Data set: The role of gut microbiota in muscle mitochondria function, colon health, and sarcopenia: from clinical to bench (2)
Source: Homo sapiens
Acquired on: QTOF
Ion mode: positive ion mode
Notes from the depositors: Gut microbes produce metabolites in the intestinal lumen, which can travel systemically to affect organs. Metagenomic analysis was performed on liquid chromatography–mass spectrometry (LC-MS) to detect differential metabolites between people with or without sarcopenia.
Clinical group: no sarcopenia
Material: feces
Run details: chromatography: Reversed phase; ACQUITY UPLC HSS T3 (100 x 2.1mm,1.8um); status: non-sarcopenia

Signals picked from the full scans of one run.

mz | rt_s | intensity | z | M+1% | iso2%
471.2 | 501 | 5.6e2 | - | - | -
547.4 | 501 | 4.0e2 | - | - | -
476.3 | 502 | 1.1e3 | - | - | -
897.7 | 502 | 9.8e2 | - | - | -
898.7 | 502 | 9.6e2 | 1 | 33 | -
477.3 | 502 | 6.2e2 | - | - | -
503.2 | 502 | 4.0e2 | - | - | -
293.2 | 502 | 3.9e2 | - | - | -
251.2 | 503 | 4.5e2 | - | - | -
482.4 | 503 | 2.3e2 | - | - | -
281.2 | 503 | 1.0e3 | - | - | -
314.3 | 503 | 9.1e2 | - | - | -
311.2 | 503 | 4.0e2 | - | - | -
269.2 | 503 | 3.3e2 | - | - | -
501.3 | 503 | 3.3e2 | - | - | -
459.3 | 503 | 3.2e2 | - | - | -
328.2 | 504 | 3.5e2 | - | - | -
468.4 | 504 | 7.4e2 | - | - | -
441.3 | 504 | 4.2e2 | - | - | -
457.3 | 505 | 4.3e2 | - | - | -
298.2 | 505 | 3.7e2 | - | - | -
291.2 | 505 | 3.4e2 | - | - | -
289.1 | 505 | 3.3e2 | - | - | -
314.3 | 505 | 3.2e2 | - | - | -
257.0 | 506 | 9.6e2 | - | - | -
416.2 | 506 | 4.9e2 | - | - | -
309.2 | 506 | 3.1e2 | - | - | -
295.2 | 506 | 5.0e2 | - | - | -
333.2 | 506 | 4.7e2 | - | - | -
509.2 | 506 | 3.9e2 | - | - | -
157.0 | 507 | 7.0e2 | - | - | -
335.2 | 507 | 4.0e2 | - | - | -
160.0 | 507 | 2.6e2 | - | - | -
535.2 | 507 | 7.1e2 | - | - | -
205.1 | 508 | 9.8e2 | - | - | -
513.2 | 508 | 7.7e2 | - | - | -
446.3 | 509 | 1.0e3 | - | - | -
346.3 | 509 | 2.9e2 | - | - | -
332.3 | 509 | 4.4e2 | - | - | -
400.4 | 510 | 3.8e2 | - | - | -
392.3 | 510 | 1.3e3 | - | - | -
414.2 | 510 | 5.9e2 | - | - | -
159.0 | 510 | 3.1e2 | - | - | -
328.2 | 511 | 3.2e2 | - | - | -
229.1 | 511 | 3.0e2 | - | - | -
181.0 | 511 | 1.3e3 | - | - | -
415.2 | 511 | 1.0e3 | - | - | -
437.2 | 511 | 6.9e2 | - | - | -
515.3 | 512 | 5.0e2 | - | - | -
351.2 | 512 | 4.7e2 | - | - | -
160.0 | 512 | 2.5e2 | - | - | -
553.2 | 514 | 1.3e3 | 1 | 39 | -
560.3 | 514 | 3.6e2 | - | - | -
473.2 | 514 | 3.3e2 | - | - | -
83.0 | 514 | 3.3e2 | - | - | -
394.2 | 515 | 1.3e3 | 1 | 25 | -
332.3 | 515 | 6.0e2 | - | - | -
101.9 | 515 | 9.1e2 | - | - | -
263.0 | 516 | 6.5e2 | - | - | -
81.0 | 516 | 4.6e2 | - | - | -
339.0 | 516 | 3.8e2 | - | - | -
320.2 | 516 | 2.9e2 | - | - | -
124.0 | 516 | 8.3e2 | - | - | -
158.0 | 516 | 6.5e2 | - | - | -
573.3 | 516 | 5.9e2 | - | - | -
541.3 | 516 | 3.2e2 | - | - | -
351.2 | 517 | 3.3e2 | - | - | -
229.1 | 517 | 3.2e2 | - | - | -
475.3 | 518 | 3.3e2 | - | - | -
291.2 | 518 | 3.0e2 | - | - | -
245.2 | 518 | 1.0e3 | - | - | -
321.2 | 518 | 5.1e2 | - | - | -
445.3 | 518 | 4.1e2 | - | - | -
515.3 | 519 | 4.3e2 | - | - | -
457.3 | 519 | 3.6e2 | - | - | -
517.3 | 519 | 2.8e2 | - | - | -
311.2 | 520 | 2.8e2 | - | - | -
432.2 | 520 | 6.6e2 | - | - | -
344.1 | 521 | 9.3e2 | - | - | -
399.4 | 521 | 4.6e2 | - | - | -
425.3 | 521 | 4.1e2 | - | - | -
459.3 | 521 | 3.4e2 | - | - | -
907.6 | 521 | 5.3e2 | - | - | -
492.2 | 521 | 3.9e2 | - | - | -
498.2 | 522 | 9.9e2 | - | - | -
313.1 | 522 | 9.7e2 | - | - | -
430.1 | 522 | 3.1e2 | - | - | -
380.2 | 523 | 8.0e2 | - | - | -
1019.4 | 524 | 1.3e3 | 1 | 71 | -
557.3 | 524 | 8.9e2 | 1 | 45 | -
406.2 | 524 | 4.2e2 | - | - | -
472.3 | 526 | 8.2e2 | - | - | -
411.4 | 526 | 3.5e2 | - | - | -
496.3 | 527 | 1.4e3 | - | - | -
518.3 | 527 | 4.3e2 | - | - | -
94.0 | 527 | 3.7e2 | - | - | -
501.4 | 527 | 9.6e2 | - | - | -
159.0 | 527 | 2.4e2 | - | - | -
298.2 | 528 | 2.8e2 | - | - | -
332.3 | 529 | 9.1e2 | - | - | -
600.4 | 529 | 1.1e3 | - | - | -
337.2 | 529 | 7.0e2 | - | - | -
80.9 | 530 | 4.0e2 | - | - | -
293.2 | 530 | 3.5e2 | - | - | -
339.0 | 530 | 2.9e2 | - | - | -
319.2 | 530 | 1.5e3 | 1 | 20 | -
143.0 | 530 | 6.4e2 | - | - | -
229.1 | 530 | 3.0e2 | - | - | -
601.4 | 531 | 5.6e2 | - | - | -
207.2 | 531 | 2.9e2 | - | - | -
291.2 | 531 | 2.6e2 | - | - | -
416.2 | 532 | 5.3e2 | - | - | -
332.3 | 532 | 3.9e2 | - | - | -
123.0 | 533 | 4.7e2 | - | - | -
343.2 | 533 | 1.0e3 | - | - | -
269.1 | 533 | 7.0e2 | - | - | -
471.2 | 533 | 6.2e2 | - | - | -
502.3 | 533 | 4.2e2 | - | - | -
362.1 | 534 | 4.7e2 | - | - | -
228.1 | 536 | 7.3e2 | - | - | -
351.2 | 536 | 3.0e2 | - | - | -
314.3 | 537 | 6.2e2 | - | - | -
515.3 | 537 | 3.3e2 | - | - | -
293.2 | 537 | 4.2e2 | - | - | -
427.4 | 538 | 3.4e2 | - | - | -
321.2 | 538 | 4.9e2 | - | - | -
529.2 | 539 | 4.0e2 | - | - | -
426.4 | 540 | 1.1e3 | - | - | -
389.3 | 540 | 4.5e2 | - | - | -
335.2 | 540 | 4.0e2 | - | - | -
499.4 | 540 | 3.2e2 | - | - | -
480.3 | 540 | 2.9e2 | - | - | -
207.2 | 540 | 2.9e2 | - | - | -
311.2 | 540 | 2.8e2 | - | - | -
495.3 | 541 | 6.5e2 | - | - | -
437.3 | 541 | 3.0e2 | - | - | -
496.4 | 542 | 7.1e2 | - | - | -
367.3 | 542 | 5.6e2 | - | - | -
460.3 | 542 | 1.3e3 | 1 | 28 | -
581.3 | 543 | 4.5e2 | - | - | -
279.2 | 544 | 1.3e3 | - | - | -
457.3 | 544 | 4.9e2 | - | - | -
452.3 | 544 | 7.0e2 | - | - | -
159.0 | 545 | 3.5e2 | - | - | -
448.2 | 546 | 4.0e2 | - | - | -
459.3 | 546 | 2.7e2 | - | - | -
360.1 | 546 | 3.5e2 | - | - | -
313.1 | 549 | 1.2e3 | - | - | -
570.9 | 549 | 2.9e2 | - | - | -
499.4 | 550 | 3.7e2 | - | - | -
295.2 | 551 | 5.4e2 | - | - | -
271.2 | 552 | 4.3e2 | - | - | -
402.4 | 553 | 4.3e2 | - | - | -
330.3 | 553 | 5.2e2 | - | - | -
165.1 | 554 | 3.4e2 | - | - | -
293.2 | 554 | 2.8e2 | - | - | -
468.3 | 555 | 6.0e2 | - | - | -
163.1 | 556 | 5.9e2 | - | - | -
461.4 | 556 | 5.6e2 | - | - | -
332.3 | 557 | 3.0e2 | - | - | -
322.3 | 557 | 6.1e2 | - | - | -
464.3 | 558 | 5.1e2 | - | - | -
570.9 | 558 | 2.8e2 | - | - | -
89.1 | 559 | 3.5e2 | - | - | -
263.0 | 560 | 3.5e2 | - | - | -
532.3 | 561 | 6.8e2 | - | - | -
581.3 | 562 | 3.9e2 | - | - | -
395.3 | 562 | 3.4e2 | - | - | -
445.3 | 563 | 3.3e2 | - | - | -
497.3 | 563 | 1.3e3 | 1 | 32 | -
159.0 | 563 | 3.3e2 | - | - | -
529.9 | 564 | 5.7e2 | - | - | -
526.4 | 564 | 2.6e2 | - | - | -
473.4 | 564 | 1.0e3 | 1 | 32 | -
314.3 | 564 | 4.5e2 | - | - | -
618.4 | 564 | 3.6e2 | - | - | -
186.1 | 564 | 3.0e2 | - | - | -
207.2 | 566 | 3.4e2 | - | - | -
335.3 | 567 | 6.7e2 | - | - | -
375.3 | 567 | 1.3e3 | - | - | -
353.3 | 567 | 1.2e3 | - | - | -
333.2 | 567 | 3.6e2 | - | - | -
105.0 | 568 | 9.6e2 | - | - | -
223.2 | 569 | 7.7e2 | - | - | -
425.3 | 570 | 3.4e2 | - | - | -
441.3 | 571 | 3.5e2 | - | - | -
501.4 | 572 | 8.7e2 | 1 | 40 | -
482.4 | 572 | 3.0e2 | - | - | -
279.2 | 573 | 7.4e2 | - | - | -
443.4 | 573 | 5.8e2 | - | - | -
499.3 | 573 | 3.1e2 | - | - | -
441.3 | 574 | 3.0e2 | - | - | -
301.1 | 574 | 8.5e2 | - | - | -
485.3 | 574 | 3.9e2 | - | - | -
281.2 | 574 | 2.8e2 | - | - | -
149.0 | 575 | 1.0e3 | - | - | -
229.1 | 575 | 4.0e2 | - | - | -
80.9 | 576 | 4.8e2 | - | - | -
457.3 | 576 | 4.8e2 | - | - | -
89.1 | 576 | 3.4e2 | - | - | -
499.4 | 577 | 8.7e2 | - | - | -
158.0 | 578 | 3.5e2 | - | - | -
333.2 | 580 | 3.1e2 | - | - | -
526.4 | 581 | 3.7e2 | - | - | -
108.0 | 581 | 7.7e2 | - | - | -
570.9 | 581 | 3.0e2 | - | - | -
443.3 | 582 | 3.1e2 | - | - | -
441.3 | 582 | 3.1e2 | - | - | -
371.3 | 583 | 5.1e2 | - | - | -
431.3 | 583 | 3.5e2 | - | - | -
459.3 | 583 | 3.5e2 | - | - | -
482.4 | 583 | 2.4e2 | - | - | -
366.3 | 583 | 4.9e2 | - | - | -
471.3 | 584 | 3.1e2 | - | - | -
505.3 | 584 | 7.1e2 | - | - | -
511.2 | 584 | 4.2e2 | - | - | -
495.3 | 584 | 3.5e2 | - | - | -
501.3 | 584 | 3.0e2 | - | - | -
399.3 | 585 | 9.3e2 | - | - | -
359.3 | 585 | 8.2e2 | - | - | -
428.4 | 585 | 6.5e2 | - | - | -
485.3 | 585 | 3.8e2 | - | - | -
557.4 | 585 | 3.6e2 | - | - | -
529.3 | 585 | 3.3e2 | - | - | -
517.3 | 585 | 3.2e2 | - | - | -
531.4 | 585 | 5.1e2 | - | - | -
324.3 | 585 | 3.4e2 | - | - | -
503.3 | 586 | 7.0e2 | - | - | -
526.4 | 586 | 2.9e2 | - | - | -
591.3 | 587 | 3.4e2 | - | - | -
592.3 | 587 | 1.1e3 | 1 | 42 | -
207.2 | 587 | 3.2e2 | - | - | -
443.3 | 587 | 2.8e2 | - | - | -
588.3 | 588 | 4.4e2 | - | - | -
533.4 | 588 | 2.8e2 | - | - | -
513.3 | 589 | 4.2e2 | - | - | -
229.1 | 589 | 3.5e2 | - | - | -
295.2 | 590 | 3.4e2 | - | - | -
186.1 | 590 | 2.6e2 | - | - | -
429.3 | 590 | 6.6e2 | - | - | -
283.3 | 591 | 1.4e3 | - | - | -
427.3 | 591 | 2.7e2 | - | - | -
372.3 | 591 | 4.3e2 | - | - | -
570.9 | 593 | 3.6e2 | - | - | -
349.3 | 594 | 5.7e2 | - | - | -
94.0 | 594 | 4.7e2 | - | - | -
344.3 | 594 | 3.9e2 | - | - | -
124.0 | 594 | 3.3e2 | - | - | -
457.3 | 594 | 5.5e2 | - | - | -
452.3 | 594 | 3.0e2 | - | - | -
588.3 | 595 | 4.4e2 | - | - | -
346.3 | 596 | 1.4e3 | - | - | -
592.3 | 597 | 1.1e3 | 1 | 40 | -
590.3 | 597 | 1.0e3 | 1 | 53 | -
333.2 | 598 | 2.5e2 | - | - | -
524.4 | 598 | 3.4e2 | - | - | -
427.2 | 599 | 5.7e2 | - | - | -
89.1 | 599 | 2.9e2 | - | - | -
688.5 | 600 | 4.8e2 | - | - | -
130.2 | 600 | 5.1e2 | - | - | -
305.2 | 600 | 5.0e2 | - | - | -
644.5 | 601 | 7.9e2 | 1 | 45 | -
600.5 | 604 | 1.3e3 | - | - | -
323.3 | 604 | 4.7e2 | - | - | -
321.2 | 605 | 1.2e3 | - | - | -
363.3 | 605 | 4.8e2 | - | - | -
343.2 | 605 | 3.9e2 | - | - | -
281.2 | 605 | 4.5e2 | - | - | -
561.4 | 606 | 4.9e2 | - | - | -
455.3 | 606 | 5.4e2 | - | - | -
207.2 | 606 | 3.5e2 | - | - | -
702.5 | 607 | 4.2e2 | - | - | -
486.3 | 607 | 4.0e2 | - | - | -
445.3 | 608 | 1.1e3 | 1 | 34 | -
658.5 | 608 | 1.0e3 | - | - | -
517.4 | 608 | 6.6e2 | - | - | -
445.4 | 608 | 2.8e2 | - | - | -
485.3 | 608 | 1.1e3 | - | - | -
473.3 | 608 | 1.0e3 | - | - | -
89.1 | 608 | 2.9e2 | - | - | -
614.4 | 609 | 9.7e2 | 1 | 48 | -
429.3 | 610 | 1.6e3 | - | - | -
408.4 | 610 | 6.1e2 | - | - | -
283.3 | 610 | 5.9e2 | - | - | -
239.1 | 610 | 3.4e2 | - | - | -
195.1 | 610 | 2.8e2 | - | - | -
385.3 | 611 | 9.2e2 | - | - | -
570.5 | 611 | 3.0e2 | - | - | -
570.4 | 611 | 4.2e2 | - | - | -
430.3 | 612 | 3.5e2 | - | - | -
618.4 | 613 | 1.3e3 | 1 | 36 | -
443.4 | 613 | 1.1e3 | 1 | 38 | -
380.3 | 613 | 9.9e2 | - | - | -
461.4 | 613 | 9.7e2 | 1 | 29 | -
425.4 | 613 | 4.0e2 | - | - | -
229.1 | 613 | 3.4e2 | - | - | -
336.3 | 613 | 3.3e2 | - | - | -
363.3 | 613 | 2.7e2 | - | - | -
441.3 | 613 | 3.7e2 | - | - | -
570.9 | 614 | 2.8e2 | - | - | -
419.3 | 614 | 3.8e2 | - | - | -
159.0 | 615 | 3.7e2 | - | - | -
395.3 | 615 | 8.1e2 | - | - | -
373.3 | 615 | 3.8e2 | - | - | -
574.3 | 616 | 5.5e2 | - | - | -
471.3 | 620 | 2.8e2 | - | - | -
448.4 | 620 | 5.7e2 | - | - | -
447.3 | 620 | 2.8e2 | - | - | -
469.3 | 621 | 6.9e2 | - | - | -
436.3 | 621 | 5.4e2 | - | - | -
431.4 | 621 | 4.7e2 | - | - | -
336.3 | 621 | 4.3e2 | - | - | -
341.3 | 622 | 4.5e2 | - | - | -
403.3 | 623 | 4.1e2 | - | - | -
326.3 | 624 | 3.4e2 | - | - | -
130.2 | 624 | 5.2e2 | - | - | -
588.3 | 624 | 3.5e2 | - | - | -
570.9 | 624 | 3.0e2 | - | - | -
80.9 | 624 | 2.6e2 | - | - | -
538.4 | 625 | 3.6e2 | - | - | -
599.4 | 626 | 2.9e2 | - | - | -
438.4 | 626 | 2.5e2 | - | - | -
537.2 | 628 | 6.5e2 | - | - | -
501.4 | 628 | 5.7e2 | - | - | -
223.2 | 628 | 4.4e2 | - | - | -
479.3 | 628 | 3.9e2 | - | - | -
445.4 | 629 | 3.4e2 | - | - | -
618.4 | 631 | 1.2e3 | - | - | -
702.5 | 631 | 7.9e2 | 1 | 46 | -
572.4 | 632 | 5.1e2 | - | - | -
463.3 | 632 | 2.5e2 | - | - | -
577.3 | 633 | 7.0e2 | - | - | -
357.3 | 633 | 6.1e2 | - | - | -
485.3 | 633 | 5.6e2 | - | - | -
480.4 | 633 | 4.7e2 | - | - | -
617.5 | 633 | 3.2e2 | - | - | -
746.6 | 633 | 4.0e2 | - | - | -
427.3 | 634 | 5.2e2 | - | - | -
429.3 | 634 | 3.8e2 | - | - | -
279.2 | 634 | 3.3e2 | - | - | -
381.3 | 634 | 2.4e2 | - | - | -
403.2 | 635 | 8.5e2 | - | - | -
402.2 | 635 | 3.7e2 | - | - | -
207.2 | 635 | 3.2e2 | - | - | -
319.2 | 636 | 3.4e2 | - | - | -
663.5 | 636 | 4.3e2 | - | - | -
423.3 | 636 | 4.2e2 | - | - | -
352.3 | 637 | 7.6e2 | - | - | -
374.3 | 637 | 5.0e2 | - | - | -
327.3 | 637 | 5.0e2 | - | - | -
445.4 | 637 | 2.9e2 | - | - | -
576.4 | 638 | 2.9e2 | - | - | -
619.4 | 638 | 8.2e2 | - | - | -
532.4 | 639 | 3.8e2 | - | - | -
575.4 | 640 | 9.6e2 | - | - | -
483.4 | 640 | 1.2e3 | - | - | -
283.2 | 640 | 4.1e2 | - | - | -
531.4 | 641 | 1.3e3 | - | - | -
571.5 | 641 | 1.1e3 | - | - | -
602.4 | 642 | 4.8e2 | - | - | -
539.4 | 644 | 9.6e2 | - | - | -
151.1 | 644 | 5.3e2 | - | - | -
560.4 | 644 | 6.5e2 | - | - | -
660.3 | 644 | 4.7e2 | - | - | -
429.3 | 645 | 3.6e2 | - | - | -
239.1 | 646 | 5.5e2 | - | - | -
367.3 | 646 | 5.0e2 | - | - | -
606.5 | 646 | 4.0e2 | - | - | -
583.5 | 647 | 1.6e3 | 1 | 32 | -
355.3 | 647 | 6.7e2 | - | - | -
377.3 | 647 | 6.1e2 | - | - | -
89.1 | 647 | 5.5e2 | - | - | -
195.1 | 647 | 5.2e2 | - | - | -
605.5 | 648 | 9.6e2 | - | - | -
350.3 | 648 | 7.8e2 | - | - | -
615.5 | 650 | 2.7e2 | - | - | -
459.3 | 650 | 3.3e2 | - | - | -
94.0 | 653 | 3.0e2 | - | - | -
599.4 | 653 | 2.6e2 | - | - | -
618.4 | 654 | 3.7e2 | - | - | -
427.4 | 655 | 3.7e2 | - | - | -
531.3 | 656 | 1.2e3 | 1 | 36 | -
548.3 | 656 | 6.8e2 | - | - | -
195.1 | 656 | 3.3e2 | - | - | -
792.2 | 656 | 2.9e2 | - | - | -
159.0 | 657 | 3.7e2 | - | - | -
790.2 | 658 | 4.2e2 | 1 | 74 | -
654.3 | 659 | 9.8e2 | - | - | -
637.3 | 659 | 6.3e2 | - | - | -
279.2 | 659 | 4.0e2 | - | - | -
527.4 | 661 | 2.6e2 | - | - | -
575.5 | 662 | 3.5e2 | - | - | -
597.4 | 663 | 3.2e2 | - | - | -
575.5 | 664 | 3.3e2 | - | - | -
469.3 | 664 | 2.7e2 | - | - | -
527.4 | 664 | 3.5e2 | - | - | -
529.9 | 665 | 2.5e2 | - | - | -
459.3 | 665 | 3.1e2 | - | - | -
628.5 | 666 | 9.8e2 | 1 | 41 | -
790.2 | 667 | 5.5e2 | - | - | -
